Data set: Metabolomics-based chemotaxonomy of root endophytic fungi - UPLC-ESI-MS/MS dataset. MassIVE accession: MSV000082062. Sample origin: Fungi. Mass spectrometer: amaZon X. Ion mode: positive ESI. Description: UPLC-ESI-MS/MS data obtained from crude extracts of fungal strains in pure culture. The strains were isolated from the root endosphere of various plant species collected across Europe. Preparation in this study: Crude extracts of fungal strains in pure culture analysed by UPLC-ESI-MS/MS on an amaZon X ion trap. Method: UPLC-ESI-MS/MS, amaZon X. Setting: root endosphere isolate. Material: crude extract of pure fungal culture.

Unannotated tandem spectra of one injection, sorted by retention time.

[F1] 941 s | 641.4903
#1 220.062 | 118
#2 283.328 | 222
#3 295.253 | 93
#4 303.234 | 403
#5 313.193 | 88
#6 337.215 | 143
#7 338.257 | 85
#8 339.269 | 319
#9 341.305 | 84
#10 359.270 | 999
#11 360.162 | 104
#12 361.264 | 373
#13 371.196 | 98
#14 415.275 | 105
#15 603.308 | 121
#16 603.579 | 155
#17 604.513 | 200
#18 605.473 | 95
#19 607.424 | 111
#20 621.185 | 192
#21 621.478 | 262
#22 622.250 | 199
#23 622.483 | 272
#24 623.389 | 319
#25 625.390 | 411
#26 636.473 | 85
#27 637.451 | 314
#28 639.356 | 182

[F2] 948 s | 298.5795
#1 104.053 | 215
#2 133.168 | 108
#3 150.147 | 216
#4 164.143 | 51
#5 175.022 | 358
#6 177.084 | 94
#7 195.022 | 999
#8 226.084 | 250
#9 233.147 | 279
#10 235.143 | 53
#11 239.178 | 220
#12 242.178 | 321
#13 243.084 | 514
#14 245.241 | 748
#15 251.303 | 418
#16 253.229 | 32
#17 262.210 | 412
#18 268.273 | 147
#19 279.272 | 644
#20 280.047 | 314
#21 281.330 | 426

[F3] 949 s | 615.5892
#1 177.066 | 47
#2 221.086 | 81
#3 227.147 | 49
#4 270.902 | 63
#5 281.230 | 343
#6 295.240 | 63
#7 298.840 | 46
#8 303.212 | 52
#9 309.243 | 415
#10 315.182 | 93
#11 327.127 | 43
#12 337.306 | 53
#13 356.960 | 87
#14 358.974 | 56
#15 359.190 | 187
#16 371.170 | 61
#17 387.189 | 49
#18 415.222 | 999
#19 416.205 | 247
#20 417.212 | 73
#21 425.313 | 52
#22 511.442 | 57
#23 541.393 | 57
#24 553.324 | 93
#25 596.393 | 111
#26 597.345 | 731
#27 598.319 | 327
#28 599.146 | 112

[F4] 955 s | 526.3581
#1 177.074 | 30
#2 196.035 | 24
#3 221.066 | 23
#4 239.128 | 42
#5 270.229 | 33
#6 283.123 | 35
#7 297.337 | 33
#8 311.170 | 44
#9 315.260 | 22
#10 326.784 | 25
#11 327.175 | 906
#12 328.192 | 195
#13 337.175 | 61
#14 491.280 | 24
#15 507.393 | 154
#16 508.298 | 57
#17 508.531 | 31
#18 508.820 | 70
#19 509.349 | 999
#20 510.333 | 191
#21 511.248 | 56
#22 516.337 | 27

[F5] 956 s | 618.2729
#1 255.252 | 108
#2 256.293 | 25
#3 269.234 | 143
#4 270.225 | 26
#5 281.278 | 63
#6 282.234 | 30
#7 283.253 | 999
#8 284.272 | 127
#9 309.333 | 43
#10 389.267 | 25
#11 403.306 | 30
#12 472.283 | 20
#13 499.312 | 120
#14 525.502 | 35
#15 526.463 | 21
#16 575.060 | 29
#17 598.876 | 45
#18 599.355 | 173
#19 600.443 | 76
#20 600.973 | 23
#21 601.203 | 26
#22 601.492 | 62
#23 603.218 | 22

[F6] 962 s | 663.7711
#1 283.280 | 22
#2 495.265 | 233
#3 496.244 | 203
#4 497.297 | 44
#5 543.301 | 34
#6 550.870 | 21
#7 551.318 | 856
#8 552.298 | 389
#9 553.303 | 61
#10 607.323 | 999
#11 608.294 | 345
#12 609.329 | 29
#13 650.640 | 29

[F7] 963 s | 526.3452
#1 176.843 | 20
#2 177.121 | 24
#3 199.160 | 22
#4 221.070 | 25
#5 270.283 | 28
#6 271.243 | 31
#7 283.288 | 30
#8 288.053 | 20
#9 297.278 | 127
#10 298.304 | 50
#11 309.136 | 21
#12 315.137 | 48
#13 327.157 | 751
#14 328.211 | 115
#15 329.220 | 24
#16 426.257 | 22
#17 491.365 | 131
#18 492.363 | 55
#19 507.168 | 103
#20 507.432 | 32
#21 508.320 | 66
#22 508.515 | 36
#23 508.970 | 133
#24 509.332 | 999
#25 510.292 | 156
#26 511.354 | 34

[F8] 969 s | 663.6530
#1 283.179 | 23
#2 297.269 | 22
#3 495.297 | 235
#4 496.287 | 127
#5 497.230 | 51
#6 543.396 | 23
#7 551.286 | 766
#8 552.291 | 314
#9 553.245 | 25
#10 575.430 | 28
#11 607.342 | 999
#12 608.284 | 260
#13 625.584 | 20
#14 644.451 | 23
#15 646.468 | 24
#16 651.043 | 25

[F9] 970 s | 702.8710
#1 389.112 | 394
#2 419.326 | 380
#3 429.014 | 291
#4 465.306 | 383
#5 474.305 | 337
#6 502.902 | 277
#7 503.265 | 908
#8 519.938 | 311
#9 531.397 | 370
#10 552.553 | 375
#11 569.176 | 545
#12 594.483 | 264
#13 596.997 | 348
#14 606.379 | 336
#15 607.264 | 256
#16 607.928 | 259
#17 614.309 | 362
#18 627.179 | 518
#19 647.554 | 460
#20 658.341 | 466
#21 673.313 | 254
#22 676.851 | 300
#23 683.436 | 256
#24 684.335 | 683
#25 685.369 | 999
#26 686.357 | 484
#27 689.358 | 788
#28 689.681 | 310

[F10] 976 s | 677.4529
#1 233.274 | 400
#2 270.931 | 349
#3 283.254 | 816
#4 286.742 | 299
#5 301.835 | 359
#6 303.991 | 271
#7 309.172 | 421
#8 311.213 | 370
#9 349.039 | 290
#10 408.271 | 517
#11 473.688 | 463
#12 490.011 | 559
#13 531.335 | 362
#14 549.221 | 298
#15 555.484 | 278
#16 556.276 | 275
#17 562.179 | 443
#18 565.338 | 643
#19 604.337 | 343
#20 616.398 | 317
#21 619.327 | 272
#22 621.395 | 312
#23 643.418 | 367
#24 657.603 | 314
#25 661.284 | 510
#26 661.545 | 346
#27 665.494 | 999
#28 665.855 | 617

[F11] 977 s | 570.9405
#1 177.101 | 69
#2 221.075 | 68
#3 235.174 | 41
#4 267.190 | 90
#5 271.114 | 76
#6 281.271 | 224
#7 283.229 | 115
#8 284.153 | 51
#9 287.296 | 43
#10 309.320 | 254
#11 315.084 | 42
#12 323.324 | 988
#13 327.082 | 59
#14 371.186 | 999
#15 372.209 | 172
#16 383.289 | 63
#17 415.250 | 102
#18 465.317 | 71
#19 509.473 | 61
#20 534.462 | 46
#21 535.318 | 41
#22 552.364 | 182
#23 552.686 | 57
#24 553.340 | 971
#25 554.357 | 349
#26 555.393 | 166
#27 560.427 | 42
#28 560.740 | 64

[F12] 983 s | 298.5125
#1 100.040 | 187
#2 115.052 | 46
#3 133.053 | 44
#4 142.116 | 149
#5 143.052 | 28
#6 149.986 | 20
#7 163.175 | 28
#8 165.115 | 162
#9 219.053 | 214
#10 224.083 | 52
#11 233.147 | 90
#12 240.114 | 79
#13 251.115 | 35
#14 279.115 | 999
#15 280.051 | 101
#16 280.964 | 144
#17 282.191 | 77
